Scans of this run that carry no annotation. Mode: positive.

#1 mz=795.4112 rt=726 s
Ion m/z	INTENSITY
497.310	1.00
498.306	0.71
793.534	0.71
596.893	0.68
313.278	0.59
793.483	0.57
792.588	0.51
521.301	0.49
539.311	0.49
616.507	0.49

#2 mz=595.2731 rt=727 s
Ion m/z	INTENSITY
593.456	1.00
525.291	0.88
362.922	0.68
226.949	0.57
593.331	0.40
531.365	0.36
173.083	0.35
349.192	0.32
108.083	0.30
276.149	0.29

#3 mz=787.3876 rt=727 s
Ion m/z	INTENSITY
362.920	1.00
430.910	0.93
122.096	0.73
158.965	0.73
785.504	0.72
515.884	0.71
346.207	0.68
563.463	0.68
785.463	0.64
739.572	0.57

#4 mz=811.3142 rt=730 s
Ion m/z	INTENSITY
583.050	1.00
555.027	0.91
537.724	0.54
328.920	0.53
556.027	0.49
430.788	0.46
226.866	0.44
584.057	0.43
265.875	0.42
344.910	0.34

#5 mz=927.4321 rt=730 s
Ion m/z	INTENSITY
494.389	1.00
226.872	0.47
861.165	0.25
495.406	0.22
859.229	0.21
765.278	0.19
659.114	0.18
243.855	0.18
923.248	0.17
645.128	0.17

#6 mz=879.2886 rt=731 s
Ion m/z	INTENSITY
811.195	1.00
812.201	0.34
226.876	0.30
813.197	0.30
555.048	0.24
584.049	0.22
265.875	0.17
583.070	0.17
815.254	0.15
537.731	0.15

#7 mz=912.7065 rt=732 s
Ion m/z	INTENSITY
494.402	1.00
775.287	0.59
776.289	0.32
495.412	0.27
362.806	0.20
496.411	0.17
226.877	0.16
910.332	0.16
910.437	0.15
222.062	0.15

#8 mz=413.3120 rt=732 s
Ion m/z	INTENSITY
143.988	1.00
270.140	0.17
370.930	0.14
345.006	0.08
271.148	0.08
314.927	0.08
348.964	0.08
144.996	0.08
114.978	0.08
129.910	0.08

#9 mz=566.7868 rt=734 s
Ion m/z	INTENSITY
226.876	1.00
158.914	0.59
430.778	0.46
362.812	0.43
294.847	0.23
565.196	0.22
295.926	0.14
282.223	0.13
530.818	0.12
363.810	0.12

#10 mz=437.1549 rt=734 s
Ion m/z	INTENSITY
434.145	1.00
435.136	0.51
361.098	0.49
300.858	0.44
382.186	0.44
221.163	0.40
304.874	0.39
371.049	0.39
435.080	0.38
107.100	0.37

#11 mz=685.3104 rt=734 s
Ion m/z	INTENSITY
683.217	1.00
150.077	0.23
615.305	0.18
362.809	0.16
616.296	0.16
683.291	0.10
494.406	0.09
177.030	0.09
532.722	0.09
310.216	0.09

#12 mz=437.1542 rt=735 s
Ion m/z	INTENSITY
434.151	1.00
435.092	0.73
372.054	0.67
299.081	0.46
184.835	0.44
267.975	0.40
347.213	0.38
298.878	0.35
268.209	0.35
365.060	0.34

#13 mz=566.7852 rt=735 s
Ion m/z	INTENSITY
362.814	1.00
226.881	0.55
158.914	0.46
294.848	0.45
430.784	0.34
564.436	0.32
510.405	0.23
565.182	0.23
363.827	0.17
529.163	0.17

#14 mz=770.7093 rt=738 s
Ion m/z	INTENSITY
226.815	1.00
566.552	0.36
497.006	0.23
498.599	0.23
634.504	0.19
766.083	0.19
702.441	0.16
158.867	0.14
518.983	0.14
640.033	0.11

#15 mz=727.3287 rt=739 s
Ion m/z	INTENSITY
685.027	1.00
724.987	0.30
590.103	0.28
725.131	0.28
687.031	0.26
724.411	0.25
226.817	0.25
686.026	0.23
589.182	0.22
640.053	0.22

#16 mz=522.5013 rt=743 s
Ion m/z	INTENSITY
270.235	1.00
520.419	0.62
519.169	0.52
320.762	0.46
271.181	0.32
519.232	0.31
388.865	0.29
226.888	0.27
268.214	0.27
199.034	0.27

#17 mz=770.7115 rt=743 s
Ion m/z	INTENSITY
108.047	1.00
430.788	0.47
226.883	0.45
498.749	0.41
158.916	0.14
519.143	0.12
497.161	0.11
634.686	0.11
431.807	0.09
566.718	0.08

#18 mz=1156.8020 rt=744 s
Ion m/z	INTENSITY
494.417	1.00
495.421	0.34
496.421	0.04
226.882	0.04
362.816	0.04
430.791	0.04
663.231	0.04
685.220	0.04
447.752	0.03
270.899	0.03

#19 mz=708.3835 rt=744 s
Ion m/z	INTENSITY
663.455	1.00
495.265	0.47
664.457	0.35
551.329	0.29
496.270	0.14
607.391	0.12
439.201	0.11
552.329	0.09
665.461	0.07
440.203	0.05

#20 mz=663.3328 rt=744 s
Ion m/z	INTENSITY
495.266	1.00
439.203	0.55
383.139	0.39
608.396	0.30
496.268	0.30
440.201	0.28
497.273	0.18
384.142	0.16
607.393	0.16
226.953	0.15

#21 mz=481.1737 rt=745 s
Ion m/z	INTENSITY
441.302	1.00
442.306	0.55
481.181	0.41
342.264	0.36
209.032	0.36
158.966	0.35
336.148	0.32
474.795	0.30
135.078	0.29
447.262	0.28

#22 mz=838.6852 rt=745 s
Ion m/z	INTENSITY
173.077	1.00
226.950	0.38
174.081	0.23
430.911	0.12
702.874	0.10
362.928	0.10
634.880	0.10
175.121	0.08
125.077	0.08
347.204	0.07

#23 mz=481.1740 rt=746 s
Ion m/z	INTENSITY
479.248	1.00
410.982	0.98
304.974	0.94
432.684	0.94
446.787	0.94
129.982	0.89
442.308	0.85
397.052	0.81
462.288	0.81
479.383	0.81

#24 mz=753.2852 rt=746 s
Ion m/z	INTENSITY
685.435	1.00
686.440	0.51
94.067	0.19
687.435	0.16
751.503	0.14
226.951	0.11
709.392	0.09
727.466	0.09
750.503	0.08
419.256	0.06

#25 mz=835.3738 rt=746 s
Ion m/z	INTENSITY
173.078	1.00
226.951	0.30
702.861	0.11
566.888	0.11
158.963	0.09
430.915	0.09
175.122	0.08
174.082	0.08
685.431	0.08
174.128	0.07

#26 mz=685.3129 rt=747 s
Ion m/z	INTENSITY
683.434	1.00
664.455	0.38
665.457	0.25

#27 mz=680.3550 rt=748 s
Ion m/z	INTENSITY
663.453	1.00
495.263	0.68
664.456	0.38
551.327	0.38
439.198	0.24
552.328	0.19
496.267	0.19
607.388	0.15
665.451	0.14
553.329	0.13

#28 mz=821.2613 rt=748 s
Ion m/z	INTENSITY
685.434	1.00
686.437	0.59
817.517	0.24
687.437	0.18
226.950	0.17
819.530	0.13
751.536	0.13
430.913	0.12
156.136	0.11
819.605	0.11

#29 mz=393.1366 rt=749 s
Ion m/z	INTENSITY
333.173	1.00
174.937	0.96
164.859	0.87
256.963	0.85
120.985	0.78
362.180	0.78
130.068	0.76
191.006	0.76
327.110	0.69
265.955	0.65

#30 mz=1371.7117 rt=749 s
Ion m/z	INTENSITY
708.509	1.00
663.452	0.79
709.507	0.43
664.455	0.34
607.387	0.22
710.516	0.22
665.458	0.08
551.332	0.08
609.394	0.08
430.913	0.07

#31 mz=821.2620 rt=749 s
Ion m/z	INTENSITY
685.433	1.00
686.433	0.61
751.528	0.27
226.952	0.23
687.441	0.20
164.138	0.18
162.129	0.14
752.530	0.13
265.957	0.13
817.507	0.12

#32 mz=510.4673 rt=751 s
Ion m/z	INTENSITY
508.582	1.00
507.322	0.35
508.337	0.23
471.101	0.16
441.293	0.16
507.559	0.15
226.948	0.12
255.297	0.11
439.157	0.11
310.348	0.11

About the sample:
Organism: Cyanobacteria
MS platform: maXis
Preparation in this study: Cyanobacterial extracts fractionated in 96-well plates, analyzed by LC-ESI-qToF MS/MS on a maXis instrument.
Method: LC-ESI-qToF MS/MS, maXis
Project: Cyanobacteria
